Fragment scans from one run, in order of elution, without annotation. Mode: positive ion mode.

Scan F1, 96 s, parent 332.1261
> [131.0646] 100
> [110.0077] 74
> [154.0558] 63
> [139.0311] 60
> [98.0112] 43
> [127.0456] 43
> [173.0471] 36
> [63.9021] 36
> [147.0609] 36
> [198.9788] 36
> [47.0626] 35
> [176.9013] 35
> [272.0947] 34
> [109.8789] 33

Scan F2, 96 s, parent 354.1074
> [254.0736] 100
> [255.0747] 79
> [216.0484] 35
> [280.0646] 29
> [117.0500] 29
> [142.8889] 25
> [314.2065] 24
> [156.9409] 16
> [162.9743] 13
> [256.9376] 5

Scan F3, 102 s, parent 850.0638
> [809.0218] 100
> [807.9788] 95
> [807.9990] 88
> [568.4096] 53
> [413.8400] 50
> [320.9129] 46
> [808.0112] 44
> [341.9178] 41
> [555.1495] 40
> [423.8600] 38
> [431.9581] 36
> [544.9691] 35
> [279.2286] 31
> [543.9427] 31

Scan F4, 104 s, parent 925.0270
> [922.0090] 100
> [923.0197] 34
> [789.9849] 15
> [433.9500] 9
> [565.9658] 9
> [678.9858] 7
> [321.9172] 6
> [341.9271] 6
> [677.9750] 6
> [655.9834] 6
> [566.9448] 4
> [451.9396] 4
> [657.9514] 4
> [245.9645] 4

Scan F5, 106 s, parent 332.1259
> [131.0646] 100
> [154.0576] 65
> [155.0613] 38
> [111.0127] 32
> [199.0313] 27
> [139.0336] 26
> [243.0865] 20
> [186.0050] 18
> [112.0261] 17
> [99.0879] 16
> [164.9262] 16
> [114.0341] 15
> [142.9868] 15
> [141.0509] 14

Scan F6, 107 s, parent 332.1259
> [131.0660] 100
> [154.0543] 67
> [139.0324] 38
> [111.0140] 29
> [142.9854] 29
> [160.0477] 24
> [182.9908] 22
> [199.0656] 22
> [100.0192] 19
> [101.0209] 18
> [284.1288] 18
> [158.0973] 17
> [232.0886] 17
> [99.0973] 17

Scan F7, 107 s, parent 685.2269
> [254.0802] 100
> [354.1004] 67
> [280.0564] 38
> [135.9497] 23
> [155.0636] 22
> [294.0810] 21
> [355.1036] 19
> [514.7854] 17
> [210.0437] 16
> [177.0229] 15
> [281.0641] 15
> [357.0979] 15
> [212.0184] 14
> [256.0799] 13

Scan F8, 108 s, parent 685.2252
> [254.0760] 100
> [354.1056] 65
> [281.0526] 23
> [355.2801] 18
> [249.8254] 17
> [593.1243] 17
> [69.9593] 17
> [355.1146] 16
> [256.0768] 16
> [282.0361] 16
> [488.8531] 16
> [163.1039] 15
> [458.6799] 15
> [280.0601] 13

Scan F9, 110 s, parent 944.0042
> [943.9953] 100
> [615.7396] 41
> [326.2442] 39
> [451.4794] 39
> [755.5094] 36
> [364.8348] 33
> [776.4017] 28
> [567.9597] 27
> [637.6866] 21

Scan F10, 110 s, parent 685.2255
> [254.0762] 100
> [354.1047] 46
> [280.0493] 30
> [255.0776] 20
> [158.0600] 14
> [283.0466] 14
> [65.0416] 12
> [310.9413] 11
> [415.9649] 11
> [557.4458] 11
> [352.2632] 11
> [281.0561] 10
> [356.0997] 10
> [215.0608] 10

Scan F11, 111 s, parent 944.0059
> [943.9969] 100
> [462.8111] 30
> [534.6257] 30
> [779.6379] 30
> [132.9888] 28
> [156.0645] 25
> [461.2240] 25
> [489.4871] 25
> [393.0189] 20
> [694.0385] 20
> [156.9459] 20
> [664.8943] 20
> [898.8560] 18
> [49.0131] 17

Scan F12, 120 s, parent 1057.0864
> [943.9971] 100
> [136.0751] 77
> [135.0046] 29
> [301.2094] 29
> [944.9957] 28
> [472.0235] 27
> [116.9015] 25
> [220.9170] 23
> [239.0934] 23
> [155.0889] 22
> [944.6548] 22
> [945.9520] 22
> [139.0349] 21
> [534.0598] 19

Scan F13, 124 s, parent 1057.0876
> [943.9968] 100
> [136.0732] 100
> [703.6246] 19
> [940.7806] 19
> [181.0817] 18
> [696.2161] 18
> [789.9722] 17
> [819.5933] 17
> [659.8182] 17
> [941.4705] 17
> [944.9715] 16
> [646.8055] 15
> [688.9775] 15
> [945.0115] 15

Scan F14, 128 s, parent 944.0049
> [123.9442] 100
> [939.1019] 77
> [133.9844] 73
> [542.9222] 67
> [777.4104] 58
> [107.9678] 56
> [528.8701] 56
> [401.2285] 54
> [843.8891] 54
> [154.8063] 52
> [790.0079] 52
> [674.7062] 48
> [790.9424] 48
> [781.9118] 46

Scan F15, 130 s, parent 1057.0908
> [944.0029] 100
> [136.0745] 46
> [698.9905] 32
> [796.4534] 32
> [946.0484] 29
> [883.6201] 28
> [281.0538] 23
> [831.6469] 21
> [565.9539] 21
> [702.8897] 20
> [1007.9707] 20
> [676.6300] 19
> [858.8067] 19
> [703.8504] 18

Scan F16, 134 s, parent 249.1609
> [136.0738] 100
> [154.1286] 25
> [220.9347] 21
> [137.0799] 7
> [180.1562] 3

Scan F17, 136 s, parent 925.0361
> [922.0117] 100
> [923.0097] 46
> [789.9824] 22
> [677.9783] 15
> [341.9407] 9
> [566.9527] 8
> [657.9767] 7
> [678.9761] 6
> [565.9638] 6
> [545.9629] 5
> [250.9138] 5
> [321.9255] 5
> [790.9843] 5
> [433.9388] 4

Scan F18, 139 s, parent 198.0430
> [156.9587] 100
> [101.9492] 62
> [138.9644] 41
> [157.9646] 37
> [112.9310] 26

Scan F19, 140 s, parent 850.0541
> [809.0023] 100
> [807.9980] 99
> [507.8144] 54
> [749.3394] 42
> [644.7061] 39
> [669.0726] 39
> [654.7967] 34
> [694.9926] 33
> [675.9578] 31
> [808.0540] 31
> [441.2862] 29
> [651.1096] 29
> [351.7847] 25
> [583.9598] 23

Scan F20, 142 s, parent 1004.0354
> [944.0008] 100
> [851.0037] 42
> [742.7397] 38
> [747.7328] 34
> [620.7864] 30
> [903.7067] 29
> [847.6395] 24
> [460.5355] 21
> [651.6376] 20
> [944.9903] 18
> [714.3286] 16
> [930.8190] 16
> [649.6679] 11
> [769.9505] 4

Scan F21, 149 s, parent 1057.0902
> [943.9935] 100
> [168.8032] 72
> [586.6901] 48
> [322.1693] 35
> [136.0719] 35
> [605.1617] 33
> [908.0081] 33
> [132.9864] 31
> [678.9729] 30
> [945.9576] 29
> [106.0080] 28
> [946.0005] 28
> [1030.8672] 28
> [1042.6393] 26

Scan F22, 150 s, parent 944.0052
> [944.0055] 100
> [773.6471] 56
> [720.4379] 50
> [420.7803] 50
> [649.5920] 48
> [853.8223] 44
> [749.7100] 41
> [107.9678] 40
> [395.4846] 39
> [728.7473] 39
> [433.4860] 35
> [770.0033] 35
> [751.6732] 33
> [865.9791] 33

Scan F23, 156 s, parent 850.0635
> [807.9758] 100
> [216.8037] 50
> [399.9460] 42
> [808.0098] 41
> [388.9888] 38
> [247.9320] 37
> [451.9740] 35
> [478.1661] 33
> [663.8015] 33
> [276.0485] 32
> [809.0501] 32
> [807.8919] 29
> [656.7950] 27
> [669.8094] 27

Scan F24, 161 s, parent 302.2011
> [102.0928] 100
> [123.1168] 41
> [207.8800] 41
> [128.1042] 38
> [240.1189] 34
> [145.1337] 5

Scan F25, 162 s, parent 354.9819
> [238.9296] 100
> [222.9150] 43
> [193.9294] 31
> [221.9071] 31
> [118.0683] 27
> [271.8907] 25
> [239.9308] 22
> [308.8665] 20
> [165.9270] 19
> [243.1353] 19
> [220.9167] 18
> [195.9280] 17
> [216.0509] 17
> [245.0320] 16

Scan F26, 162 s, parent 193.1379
> [120.0445] 100
> [121.0453] 49
> [151.0969] 49
> [158.9115] 44
> [150.0867] 41
> [174.9739] 40

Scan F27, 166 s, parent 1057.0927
> [943.9962] 100
> [134.9999] 56
> [282.0527] 52
> [136.0726] 43
> [708.1029] 40
> [794.9609] 35
> [802.5997] 32
> [1021.9594] 31
> [831.6651] 29
> [641.8138] 27
> [944.9888] 27
> [790.0081] 25
> [916.4840] 24
> [554.7371] 22

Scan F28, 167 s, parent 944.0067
> [944.0029] 100
> [723.8821] 36
> [683.1643] 34
> [750.0859] 30
> [223.0875] 28
> [737.2878] 28
> [195.0870] 25
> [784.6522] 23
> [602.7649] 22
> [751.4056] 22
> [568.2388] 21
> [768.5678] 21
> [735.8294] 21
> [796.5776] 18

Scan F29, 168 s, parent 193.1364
> [94.0714] 100
> [120.0459] 96
> [150.0935] 85
> [118.0749] 66
> [134.9467] 60
> [149.0733] 56
> [135.0624] 51
> [152.1066] 51
> [136.0742] 49
> [159.9974] 49
> [107.9657] 47
> [132.0859] 47
> [151.0946] 46
> [108.0505] 45

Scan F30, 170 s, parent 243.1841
> [102.0916] 100
> [123.1166] 33
> [196.1104] 10
> [99.9815] 9
> [94.0637] 8
> [172.1163] 8
> [184.1666] 7
> [104.0906] 7
> [128.1067] 7
> [63.0159] 7
> [167.0804] 6
> [121.1003] 5
> [163.8878] 5
> [226.9960] 5

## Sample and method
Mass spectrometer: maXis
Preparation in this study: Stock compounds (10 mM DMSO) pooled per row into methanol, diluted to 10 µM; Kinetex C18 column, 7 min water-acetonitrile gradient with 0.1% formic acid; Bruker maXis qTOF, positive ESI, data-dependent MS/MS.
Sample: extract: methanol; run type: standard; dose: 10 µM
Data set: NIH Pharmacologically Active Library
